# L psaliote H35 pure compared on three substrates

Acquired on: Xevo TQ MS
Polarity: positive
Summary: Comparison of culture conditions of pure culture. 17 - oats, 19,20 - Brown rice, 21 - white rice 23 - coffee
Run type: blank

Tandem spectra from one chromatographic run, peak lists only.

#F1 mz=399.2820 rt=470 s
108.9597;0.248
161.1391;0.120
223.1658;0.232
260.0508;0.208
283.2566;1.000
358.1540;0.104
358.2398;0.160
359.1321;0.104
384.2158;0.192

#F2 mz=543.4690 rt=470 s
60.9557;0.178
102.1274;1.000
174.8263;0.224
223.1359;0.186
259.1763;0.314
320.0925;0.333
377.9760;0.314
404.6607;0.186
442.3128;0.641
465.4094;0.680

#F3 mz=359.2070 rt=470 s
213.9401;0.460
275.8682;0.621
275.9501;0.811
291.0411;1.000
297.1564;0.513
318.2392;0.594
318.3156;0.594
321.0361;0.973
345.1535;0.594
345.3156;0.594

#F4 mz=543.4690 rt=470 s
89.0651;0.338
102.1292;1.000
103.1290;0.133
193.0544;0.130
306.1416;0.110
332.9459;0.075
377.7979;0.063
378.7021;0.141
383.1164;0.075
501.1510;0.067

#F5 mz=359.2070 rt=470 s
87.0494;0.279
163.9878;1.000
174.9884;0.259
189.1499;0.541
268.3015;0.344
288.1002;0.260
312.1149;0.311
320.2576;0.377
340.2063;0.393
359.2100;0.456

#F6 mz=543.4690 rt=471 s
102.1287;1.000
103.1376;0.360
110.8434;0.209
229.1175;0.219
309.2754;0.307
385.1723;0.141
413.1272;0.360
464.9262;0.141
505.4587;0.325
543.4716;0.734

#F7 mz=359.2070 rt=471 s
227.1231;0.301
236.8460;0.195
274.0219;0.434
292.0410;0.204
293.0369;1.000
294.0456;0.168
295.0023;0.133
312.1775;0.133
319.0332;0.301
319.2612;0.159

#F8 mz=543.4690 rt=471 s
102.1286;1.000
117.0730;0.132
175.0398;0.137
193.0551;0.104
195.0741;0.099
265.0790;0.132
503.2270;0.113
503.3930;0.146
504.4376;0.109
543.4620;0.246

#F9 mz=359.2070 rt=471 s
135.0773;0.146
221.7629;1.000
235.8573;0.179
284.1124;0.163
318.2464;0.138
319.2556;0.114
320.2544;0.406
321.9315;0.130

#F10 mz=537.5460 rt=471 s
225.9098;0.057
281.2967;0.452
282.2805;1.000
283.2792;0.296
299.3060;0.388
318.7952;0.063
363.7816;0.128
364.9095;0.068
365.7973;0.055
453.8011;0.048

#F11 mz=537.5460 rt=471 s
89.0581;0.078
177.1172;0.062
281.2950;0.381
282.2768;1.000
283.2812;0.143
299.3071;0.316
300.3112;0.070
311.3050;0.101
409.7977;0.064
454.7873;0.111

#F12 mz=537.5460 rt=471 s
133.0861;0.109
281.2948;0.537
282.2796;1.000
283.2833;0.171
299.3029;0.223
300.3098;0.101
318.7936;0.042
319.8082;0.049
327.1977;0.077
453.7828;0.091

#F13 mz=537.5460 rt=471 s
62.0586;0.068
281.2915;0.389
282.2797;1.000
283.2805;0.224
283.2956;0.095
284.2910;0.057
299.3051;0.323
300.2995;0.057
327.1992;0.195
363.7994;0.103

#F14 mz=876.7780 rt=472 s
71.0138;0.714
83.0324;0.540
87.0475;0.714
160.8259;0.683
161.1176;0.508
245.0991;0.873
345.8842;0.540
476.3734;1.000
839.7517;0.746
849.8547;0.889

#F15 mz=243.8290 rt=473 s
114.9559;1.000
124.0904;0.354
161.0779;0.390
187.0810;0.561
207.0372;0.683
242.2741;0.927
242.2902;0.316

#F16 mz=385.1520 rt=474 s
111.0451;0.317
134.0747;0.195
155.0676;0.195
179.9669;0.154
199.8618;0.219
257.1143;1.000
263.2457;0.252
301.0129;0.163
338.1955;0.171
343.0320;0.195

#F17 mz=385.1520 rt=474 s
153.0971;0.588
196.1589;0.471
217.1109;0.970
228.0726;0.500
256.9449;0.441
263.8601;0.524
304.9055;0.735
343.1339;1.000
344.1321;0.529
345.0880;0.468

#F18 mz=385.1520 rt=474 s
118.0887;0.710
123.0412;0.645
140.0719;0.516
257.0993;1.000
327.1972;0.742
356.2177;0.419
366.2116;0.581

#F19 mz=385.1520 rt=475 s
133.0852;0.054
155.0696;0.045
217.1043;0.034
222.8996;0.040
250.1182;0.128
259.0212;0.090
261.0370;0.036
265.1602;0.054
343.1361;0.036
385.1467;1.000

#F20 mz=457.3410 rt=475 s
132.1017;0.493
145.1270;0.536
276.2504;1.000
285.0885;0.449
344.3618;0.565
353.0959;0.449
361.0322;0.536
385.1466;0.449
411.1713;0.801
446.4638;0.406

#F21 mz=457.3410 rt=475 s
264.2315;0.522
289.1272;0.543
301.1266;0.478
311.1037;0.484
311.1216;0.743
333.2231;0.543
396.1823;0.413
405.0368;0.369
411.1543;1.000
412.1636;0.413

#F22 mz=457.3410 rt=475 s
155.8536;0.241
285.0869;0.322
292.9916;0.667
311.1104;0.276
354.9364;0.287
357.1547;0.241
374.8323;0.402
385.1508;0.425
411.1575;1.000
415.2364;0.276

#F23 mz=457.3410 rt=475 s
89.0615;0.054
207.8588;0.011
246.8355;0.011
285.0844;0.026
293.7712;0.015
311.1110;0.014
400.9828;0.013
411.1671;0.023
412.1657;0.012
457.3454;1.000

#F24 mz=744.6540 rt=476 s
89.0587;0.567
117.0893;0.502
382.7433;0.405
552.4561;0.502
604.5368;0.308
727.5360;0.341
727.5644;1.000
727.7914;0.340
728.6680;0.389
729.5563;0.324

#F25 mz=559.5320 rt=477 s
112.0459;0.378
210.9978;0.300
233.9879;0.417
274.1187;0.400
306.2854;0.350
313.0140;0.866
327.0474;0.333
438.1751;0.381
439.8202;0.516
522.5958;1.000

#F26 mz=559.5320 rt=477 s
141.1632;1.000
247.1017;0.167
292.7910;0.130
359.1736;0.191
438.1762;0.161
439.8107;0.173
440.1661;0.161
475.4034;0.179
521.1438;0.216
522.5847;0.173

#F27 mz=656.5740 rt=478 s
89.0639;0.670
181.1193;0.301
283.2470;0.201
336.2141;0.201
415.2513;0.603
543.7007;0.279
639.4930;1.000
639.5170;0.266
640.4956;0.859
643.9718;0.212

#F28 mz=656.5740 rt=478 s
133.0903;1.000
134.0891;0.308
205.1081;0.343
264.2791;0.568
282.0471;0.308
336.2094;0.438
386.1652;0.403
415.2447;0.485
415.4277;0.296
611.2060;0.332

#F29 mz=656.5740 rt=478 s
89.0584;1.000
111.1152;0.683
133.0835;0.621
134.0862;0.733
193.0143;0.500
336.2006;0.766
415.2612;0.667
471.5559;0.600
488.3967;0.550
642.9413;0.550

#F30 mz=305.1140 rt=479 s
149.1290;0.553
156.8846;0.415
178.9580;0.501
196.9018;0.795
197.1066;0.398
263.1678;0.276
265.0767;0.294
265.0990;0.276
267.0015;1.000
268.0549;0.726

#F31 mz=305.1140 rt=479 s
168.9772;0.259
204.0891;0.423
212.2385;0.494
226.8621;0.224
227.0360;0.328
265.0103;1.000
266.0193;0.330
266.9994;0.541
268.0515;0.412
290.1604;0.212

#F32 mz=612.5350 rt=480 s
89.0596;0.940
148.8196;0.445
223.0871;0.508
235.2410;0.439
281.0479;0.406
285.0333;0.484
355.0768;0.652
356.0681;1.000
357.0597;0.795
595.4822;0.413

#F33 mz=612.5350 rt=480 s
133.0847;0.305
221.0821;0.258
221.1320;0.516
268.0002;0.484
282.0569;0.658
355.0679;1.000
356.0722;0.453
357.0673;0.826
357.0850;0.363
359.0762;0.535

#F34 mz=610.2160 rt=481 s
221.0838;0.172
221.0953;0.064
265.2695;0.057
266.9995;0.227
267.9995;0.062
269.0024;0.096
281.0522;0.268
355.0694;1.000
356.0792;0.165
357.0741;0.170

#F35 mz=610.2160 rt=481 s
89.0615;0.119
221.0823;0.350
266.9999;0.293
281.0504;0.132
341.0226;0.076
355.0702;1.000
356.0671;0.273
356.0878;0.083
357.0732;0.168
400.9769;0.103

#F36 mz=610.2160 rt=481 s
73.0478;0.084
221.0839;0.185
267.0038;0.141
281.0500;0.152
283.0526;0.140
355.0666;1.000
356.0689;0.202
357.0761;0.086
401.9810;0.084
415.0299;0.074

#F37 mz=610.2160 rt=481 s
89.0577;0.141
148.0672;0.303
221.0867;0.173
267.0042;0.126
281.0516;0.220
355.0715;1.000
356.0702;0.252
357.0716;0.259
400.9844;0.151
569.4418;0.072

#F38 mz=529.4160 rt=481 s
63.0384;0.900
102.1286;0.862
154.1730;0.687
245.8005;0.388
315.7938;0.350
404.7913;0.439
404.8109;0.455
449.7796;0.400
489.3604;0.525
491.4312;1.000

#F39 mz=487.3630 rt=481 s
89.0604;0.018
151.0340;0.027
265.1595;0.018
294.7947;0.035
414.3150;0.027
430.3060;0.024
469.4282;0.027
473.1434;0.029
487.3605;1.000

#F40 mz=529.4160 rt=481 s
103.1265;1.000
234.9013;0.223
267.0228;0.243
309.1016;0.165
314.7968;0.175
404.7935;0.282
449.7987;0.495
483.1884;0.563
484.1967;0.253
491.4425;0.340

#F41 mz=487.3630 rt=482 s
133.0879;0.032
215.1757;0.019
224.9892;0.021
247.0144;0.037
252.1603;0.031
271.2262;0.018
281.0996;0.021
287.0237;0.018
365.0952;0.037
487.3586;1.000

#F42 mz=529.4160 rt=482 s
102.1292;0.795
194.9995;0.253
273.2158;0.266
359.7834;0.494
379.0252;0.367
404.7999;0.291
405.8179;0.266
435.2552;0.317
483.1740;0.544
520.2669;1.000

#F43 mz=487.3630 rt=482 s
89.0602;0.021
163.0759;0.017
314.7951;0.018
361.8147;0.019
384.1964;0.016
411.3479;0.053
415.2569;0.019
445.2445;0.087
485.4003;0.025
487.3609;1.000

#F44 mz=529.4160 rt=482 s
102.1301;0.660
163.0416;0.480
299.2159;0.460
310.1836;0.520
330.7995;0.500
350.8295;0.800
369.0607;0.980
404.8041;1.000
427.1316;1.000
514.2709;0.900

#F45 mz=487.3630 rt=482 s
149.0430;0.030
294.8961;0.045
391.2061;0.040
401.9776;0.027
402.9552;0.025
408.0968;0.028
447.0280;0.022
449.3560;0.040
475.0003;0.042
487.3571;1.000

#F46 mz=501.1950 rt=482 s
87.9893;0.050
102.1231;0.044
252.2349;0.049
261.2230;0.025
326.9669;0.037
357.6881;0.040
400.9857;0.033
422.1111;0.042
483.3214;0.030
501.1924;1.000

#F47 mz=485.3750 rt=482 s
133.0880;0.011
189.0121;0.017
232.2044;0.019
359.1416;0.009
365.0869;0.010
399.0007;0.018
439.1659;0.012
440.1526;0.009
453.2088;0.011
485.3784;1.000

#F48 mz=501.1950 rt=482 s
236.7791;0.061
250.1812;0.021
323.1279;0.034
334.7199;0.021
341.3008;0.020
399.2541;0.036
415.2263;0.053
422.1170;0.018
461.3000;0.018
501.1904;1.000

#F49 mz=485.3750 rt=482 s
73.0325;0.655
167.9946;0.690
169.0486;1.000
177.1118;0.690
208.2027;0.724
309.1010;0.759
359.7810;0.652
400.9761;0.759
443.3158;0.690
475.9285;0.690

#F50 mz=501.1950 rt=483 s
102.1302;0.018
139.0318;0.024
156.9548;0.021
195.0199;0.035
207.0680;0.033
256.0168;0.017
302.8231;0.035
343.8422;0.020
385.0931;0.020
501.1921;1.000

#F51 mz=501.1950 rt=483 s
373.1463;0.041
412.2119;0.029
418.8055;0.026
461.1699;0.016
499.5211;0.019
501.1955;1.000

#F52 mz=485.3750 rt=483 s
133.0915;0.031
145.0901;0.022
259.1825;0.030
310.1056;0.039
315.7912;0.025
317.7788;0.022
378.2520;0.021
439.1483;0.060
465.2915;0.023
485.3813;1.000

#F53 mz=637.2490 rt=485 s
90.9766;0.365
95.0848;0.836
126.0187;0.459
183.1872;0.338
227.2137;0.418
284.0441;0.770
379.9568;0.405
511.2917;0.446
569.8121;0.351
591.2126;1.000

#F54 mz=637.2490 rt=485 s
133.0822;0.485
177.1262;0.559
239.1541;0.368
355.3449;0.338
455.1627;0.574
458.3187;0.324
547.1857;0.353
575.3826;0.677
597.1604;1.000
637.2421;0.921

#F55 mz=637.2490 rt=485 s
262.2448;0.461
282.2982;0.442
286.2837;0.423
293.1696;0.404
311.2884;1.000
327.1913;0.538
345.2045;0.461
356.3503;0.442
357.1256;0.404
554.6905;0.557

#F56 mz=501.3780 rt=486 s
61.0317;0.026
89.0608;0.024
179.1023;0.031
203.7831;0.021
208.0718;0.042
214.2564;0.035
277.8502;0.059
372.8881;0.021
391.1051;0.091
501.3775;1.000

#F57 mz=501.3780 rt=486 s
102.1256;0.020
205.1236;0.016
310.3171;0.020
400.9734;0.020
419.1152;0.024
437.3269;0.013
455.4470;0.038
459.3406;0.026
484.3867;0.043
501.3758;1.000

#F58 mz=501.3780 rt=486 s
170.9912;0.012
207.0236;0.012
221.0836;0.017
254.9623;0.013
280.1646;0.019
315.0299;0.012
377.7198;0.012
459.3026;0.016
460.1031;0.012
501.3732;1.000

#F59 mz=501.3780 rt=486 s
102.1301;0.024
163.0526;0.023
182.0814;0.033
233.1777;0.021
268.8893;0.031
294.7785;0.055
374.1532;0.022
381.1035;0.026
455.3175;0.028
501.3788;1.000

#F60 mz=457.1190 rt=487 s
178.8206;0.391
194.8490;0.453
259.9579;0.500
267.8750;0.500
275.0117;1.000
281.7722;0.406
285.0968;0.645
330.0058;0.406
385.1421;0.422
411.1618;1.000

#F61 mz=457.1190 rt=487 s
203.0639;0.613
264.9294;0.346
285.0942;0.653
296.1299;0.480
311.1122;0.800
329.3578;0.320
371.9402;1.000
411.1444;0.984
411.1656;0.929
415.2777;0.360

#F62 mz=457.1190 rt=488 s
133.0881;0.316
236.1667;0.442
285.0907;1.000
286.1015;0.284
301.9280;0.263
340.0176;0.390
411.1768;0.473
414.2878;0.284
427.9648;0.779
439.2376;0.284

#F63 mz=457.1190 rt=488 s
77.0401;0.307
132.9827;0.499
138.1310;0.538
217.8916;0.384
256.7926;0.519
260.9471;0.480
311.1194;0.557
374.8347;0.365
381.2537;0.538
411.1648;1.000

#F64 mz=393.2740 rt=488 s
199.1256;0.731
223.8538;0.654
237.0896;0.847
286.0789;0.576
299.2598;0.577
311.8709;1.000
312.9658;0.885
351.1750;0.616
376.2763;1.000
377.1532;0.577

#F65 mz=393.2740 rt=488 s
155.0679;0.853
155.0826;0.499
240.9731;0.471
291.0152;0.500
291.1133;0.589
295.0669;0.500
313.1087;0.471
313.9079;1.000
351.0020;0.706
354.0495;0.618

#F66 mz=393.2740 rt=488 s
128.9809;0.460
145.0993;0.324
155.0912;0.392
175.0038;0.527
192.9404;1.000
210.9002;0.351
243.0512;0.460
353.2995;0.516
377.1684;0.716
393.2702;0.471

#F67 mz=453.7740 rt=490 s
90.9202;0.461
231.0589;0.598
237.0716;0.529
266.2113;0.480
282.0989;0.676
371.1645;0.451
411.1669;0.598
413.2617;1.000
414.2696;0.431
429.6530;0.549

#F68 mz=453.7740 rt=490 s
89.0583;0.320
281.1120;0.402
285.2103;0.217
301.1471;0.247
306.1647;1.000
309.0873;0.217
371.1441;0.227
371.1684;0.474
385.1360;0.227
411.1656;0.235

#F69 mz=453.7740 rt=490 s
155.0733;0.289
193.0430;0.261
259.1192;0.306
285.0895;0.397
303.0736;0.281
372.1640;0.256
397.2368;0.273
409.1436;1.000
413.2605;0.917
416.3463;0.372

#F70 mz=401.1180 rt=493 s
156.0123;0.400
273.7996;0.434
283.2554;0.550
284.2683;1.000
296.0536;0.267
298.8804;0.384
362.1722;0.234
401.1149;0.774

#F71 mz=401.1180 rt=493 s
87.0467;0.422
89.0538;0.185
133.0824;0.141
161.0633;0.283
177.1109;1.000
185.8996;0.139
293.9123;0.326
319.8758;0.293

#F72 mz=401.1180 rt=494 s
103.0367;0.528
172.0898;0.281
284.2617;1.000
289.9237;0.264
305.2575;0.283
318.7907;0.302
360.2583;0.245

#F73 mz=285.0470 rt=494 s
78.8983;0.412
142.8944;0.470
169.0399;1.000
177.8671;0.333
218.1943;0.373
266.1595;0.314

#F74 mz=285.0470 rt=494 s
163.0110;0.833
198.9869;0.777
200.9005;0.777
203.8473;0.777
269.1042;0.888
273.9917;1.000

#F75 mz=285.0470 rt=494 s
133.1035;0.477
134.9701;0.362
157.0534;0.455
171.0876;0.318
174.0835;0.728
216.8878;1.000
244.8814;0.705

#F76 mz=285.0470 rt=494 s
158.9722;0.563
163.0921;1.000
172.1714;0.607
175.8654;0.571
241.1058;0.496
244.1136;0.571
246.8792;0.786
256.1025;0.786
268.0979;0.604

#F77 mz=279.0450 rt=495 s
68.0348;0.065
134.0997;0.074
167.9582;0.074
193.1782;0.063
201.0461;1.000
207.8437;0.074
212.8055;0.080
239.0011;0.085
239.0925;0.091
252.9671;0.052

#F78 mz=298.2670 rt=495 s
142.0208;0.647
158.8685;0.331
166.1468;0.542
182.9427;0.662
197.8868;0.376
215.8890;1.000
215.9089;0.346
216.8942;0.752
256.9338;0.391
257.2607;0.346

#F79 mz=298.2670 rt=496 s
115.9660;0.365
116.1024;0.298
136.0873;0.302
149.0200;0.527
215.8943;1.000
218.8883;0.719
231.8677;0.447
240.0123;0.335
256.2679;0.591
284.0491;0.367

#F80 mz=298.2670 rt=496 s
115.9659;0.775
162.0163;0.326
167.8580;0.235
203.1367;0.224
215.8848;1.000
216.8865;0.490
217.0986;0.235
256.2471;0.306
260.0220;0.296
261.1332;0.530

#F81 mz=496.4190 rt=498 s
89.0598;0.732
133.0838;1.000
185.0974;0.703
283.1723;0.471
283.1884;0.293
310.0808;0.311
329.7941;0.469
386.1785;0.515
451.1412;0.484
494.5675;0.687

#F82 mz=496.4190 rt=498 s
155.0675;0.315
155.1103;0.333
177.1071;1.000
194.1246;0.315
281.0802;0.908
283.1741;0.795
306.1510;0.296
386.8766;0.444
395.9566;0.667
432.1343;0.500

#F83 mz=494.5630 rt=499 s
89.0609;0.046
172.1055;0.046
265.1606;0.035
277.0828;0.048
283.1797;0.077
307.2075;0.070
400.3356;0.033
412.1097;0.039
453.3338;0.040
494.5673;1.000

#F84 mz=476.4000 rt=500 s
141.0127;0.050
154.8850;0.031
158.1874;0.042
349.0952;0.036
358.1334;0.031
396.1254;0.241
397.1168;0.036
401.4823;0.031
405.1046;0.046
476.4071;1.000

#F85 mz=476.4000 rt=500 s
207.0368;0.345
245.0999;0.262
265.1758;0.298
271.1665;0.381
371.1034;0.369
395.8781;0.298
396.1086;1.000
397.1197;0.369
398.1133;0.738
414.1288;0.357

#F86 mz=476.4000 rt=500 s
89.0577;0.311
163.1147;0.303
173.0814;0.261
195.1241;0.250
208.0804;0.342
310.8211;0.329
322.2430;0.289
357.1317;0.263
396.1140;1.000
414.1207;0.697

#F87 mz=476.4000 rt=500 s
89.0662;0.214
141.1658;0.273
219.0774;0.239
248.8310;0.171
335.7985;0.248
355.0774;0.188
363.2044;0.256
396.1226;1.000
398.1140;0.453
458.4005;0.180

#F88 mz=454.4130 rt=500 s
81.0682;0.300
93.0721;0.333
138.1300;0.724
166.1243;0.374
167.1218;0.404
270.3105;0.342
285.0928;0.192
436.4131;1.000
437.4228;0.468
438.4206;0.185

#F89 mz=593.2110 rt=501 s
50.9808;0.600
52.0591;0.836
82.8696;0.520
157.0042;0.700
237.7651;0.920
395.8908;0.520
467.9916;0.780
506.1638;1.000
511.3500;0.660
521.1831;0.640

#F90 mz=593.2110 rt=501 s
255.0736;0.429
283.2980;0.375
309.1123;0.982
425.2631;0.411
510.3539;0.925
510.9157;0.804
525.1917;0.464
533.2220;0.447
547.1823;0.822
553.4302;1.000

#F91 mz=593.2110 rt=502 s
157.0436;0.237
307.0912;0.272
310.3117;0.201
327.1988;0.698
336.0383;0.249
383.3305;0.260
465.3807;0.260
521.1443;0.272
547.1656;0.437
547.1909;1.000

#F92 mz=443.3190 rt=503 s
73.0298;0.333
121.9512;0.327
201.0644;0.438
273.7982;0.438
276.7812;0.562
317.7987;0.541
318.8062;0.667
362.9266;0.562
401.9706;1.000
429.1250;0.771

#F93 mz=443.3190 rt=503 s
109.1037;0.437
177.1125;0.291
227.1718;0.271
277.0633;0.394
305.2133;1.000
372.2496;0.333
399.2296;0.333
402.9853;0.312
403.2243;0.267
419.2119;0.354

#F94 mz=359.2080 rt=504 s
79.0569;0.469
101.9673;0.375
135.9190;0.406
160.8818;0.375
165.8157;0.453
210.7849;0.469
251.0444;1.000
305.0625;0.375
320.2527;0.391
355.7565;0.391

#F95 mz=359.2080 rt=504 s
158.9915;0.351
235.1608;0.378
291.0511;0.351
293.0336;0.400
306.1199;0.403
312.1174;0.595
318.2487;0.622
318.9341;0.460
319.1405;1.000
320.9391;0.649

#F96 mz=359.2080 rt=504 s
104.9565;1.000
217.8680;0.795
234.8522;0.877
237.8531;0.178
291.0388;0.206
292.0339;0.247
317.1796;0.247
342.1871;0.178

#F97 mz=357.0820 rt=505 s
91.9083;0.373
133.1472;0.879
143.8114;0.458
189.1608;0.422
233.8850;0.687
279.1378;0.506
291.0406;1.000
312.1081;0.446
318.2386;0.410
323.9510;0.422

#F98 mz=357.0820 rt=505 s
205.9196;0.511
215.8752;0.667
219.8507;0.756
233.0666;0.890
235.8515;0.622
245.1115;0.400
286.0971;0.467
291.0267;0.442
318.2387;0.645
319.2169;1.000

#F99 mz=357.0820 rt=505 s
155.0607;0.179
187.0951;0.186
233.8585;0.267
256.8952;0.168
262.9851;0.155
285.0992;0.335
291.0373;0.193
300.1599;0.174
305.1928;0.180
311.1111;1.000

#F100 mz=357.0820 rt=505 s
133.9305;0.724
233.8565;0.362
235.8547;0.768
237.8501;0.435
259.9820;0.783
267.9957;0.406
291.0349;1.000
291.2290;0.667
311.1098;0.449
317.2038;0.464

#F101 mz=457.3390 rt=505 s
72.9122;0.884
205.0875;0.365
207.0032;0.577
249.1782;0.577
285.0908;0.692
329.2339;0.385
345.3259;0.558
369.2170;1.000
371.1788;0.404
411.1615;0.962

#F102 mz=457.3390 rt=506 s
162.0861;0.327
191.1462;0.234
238.1174;0.421
239.0529;0.327
320.0120;0.234
400.9704;0.234
411.1548;0.625
411.1683;1.000
412.1700;0.265
452.9776;0.234

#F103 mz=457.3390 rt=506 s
285.0963;0.325
311.1063;1.000
345.1949;0.181
353.1225;0.192
370.8543;0.205
374.1769;0.181
393.2426;0.229
397.1662;0.663
411.1728;0.880
415.2464;0.253

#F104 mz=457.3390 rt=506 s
89.0639;0.550
123.0384;0.393
276.7823;0.475
285.1430;0.472
362.1197;0.550
383.1972;1.000
385.2289;0.500
401.9760;0.400
411.1710;0.675
412.1627;0.425

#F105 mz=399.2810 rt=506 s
118.8398;0.508
178.9660;0.587
252.7715;0.460
270.8920;0.667
312.8439;0.397
319.7498;0.730
325.0915;0.381
359.0679;1.000
366.8490;0.429
388.1185;0.460

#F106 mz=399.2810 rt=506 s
210.1536;1.000
274.8088;0.295
284.2716;0.295
301.2477;0.213
309.2527;0.295
319.1834;0.295
321.0118;0.410
357.1451;0.410
358.1420;0.541
358.9876;0.262

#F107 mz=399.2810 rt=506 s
170.9706;0.486
193.0424;0.771
232.0980;0.486
263.1907;1.000
317.8083;0.486
320.8940;0.486
327.2044;0.486
342.1841;0.457
355.1357;0.514
359.8254;0.571

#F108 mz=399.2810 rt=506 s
89.0590;0.357
96.0884;1.000
194.9554;0.333
271.1077;0.333
275.9456;0.953
283.2706;0.476
318.7850;0.595
333.1916;0.500
352.0869;0.428
360.1106;0.333

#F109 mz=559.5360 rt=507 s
230.2101;0.355
313.6854;0.548
331.3781;0.355
339.2718;0.602
404.0502;1.000
416.3819;0.580
429.4338;0.699
441.3006;0.344
448.9346;0.365
472.7196;0.387

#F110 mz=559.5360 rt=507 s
313.0303;0.443
343.9511;0.346
353.1310;1.000
363.8684;0.462
385.1812;0.519
451.2979;0.327
517.4558;0.346
521.2992;0.692
541.2364;0.385
550.0306;0.423

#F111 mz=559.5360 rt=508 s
177.1154;0.529
245.2258;0.200
265.0638;0.188
280.7907;0.200
357.1353;0.212
437.7148;0.235
489.0949;1.000
518.2706;0.200
522.5861;0.247
556.8430;0.212

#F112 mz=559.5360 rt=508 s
159.9697;0.493
252.8727;0.467
262.0446;1.000
289.1036;0.700
389.7262;0.633
426.2779;0.933
439.8143;0.567
503.5023;0.867
521.3254;0.933
553.6490;0.700

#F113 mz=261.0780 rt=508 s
72.9994;0.500
74.0230;0.457
133.0026;0.580
150.0663;0.560
218.1338;0.440
219.9877;0.280
221.0533;0.520
222.1892;0.360
223.0620;0.380
235.0551;1.000

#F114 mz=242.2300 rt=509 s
71.0877;0.429
131.1639;0.250
176.9911;0.264
180.9785;0.286
199.9144;0.375
202.0062;1.000
202.1109;0.232
216.0981;0.232
224.1672;0.268
225.1585;0.355

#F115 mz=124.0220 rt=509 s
85.0578;1.000
98.8652;0.457

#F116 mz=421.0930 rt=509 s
94.0001;0.198
133.0909;0.362
184.8954;0.263
201.0655;0.304
252.9257;0.222
281.7000;0.198
343.1107;0.217
343.1302;1.000
377.1643;0.280
410.6670;0.206

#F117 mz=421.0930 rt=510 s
80.9473;0.378
157.0467;0.576
158.9635;0.378
194.9463;0.324
199.0440;0.612
343.1334;1.000
366.1554;0.521
378.1337;0.432
379.1762;0.557
383.1842;0.792

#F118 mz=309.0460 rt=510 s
105.9523;0.067
200.8485;0.107
229.0265;0.118
254.2636;0.092
268.0602;1.000
269.0625;0.122
270.0636;0.479
270.2752;0.219
284.3008;0.092
294.7697;0.149
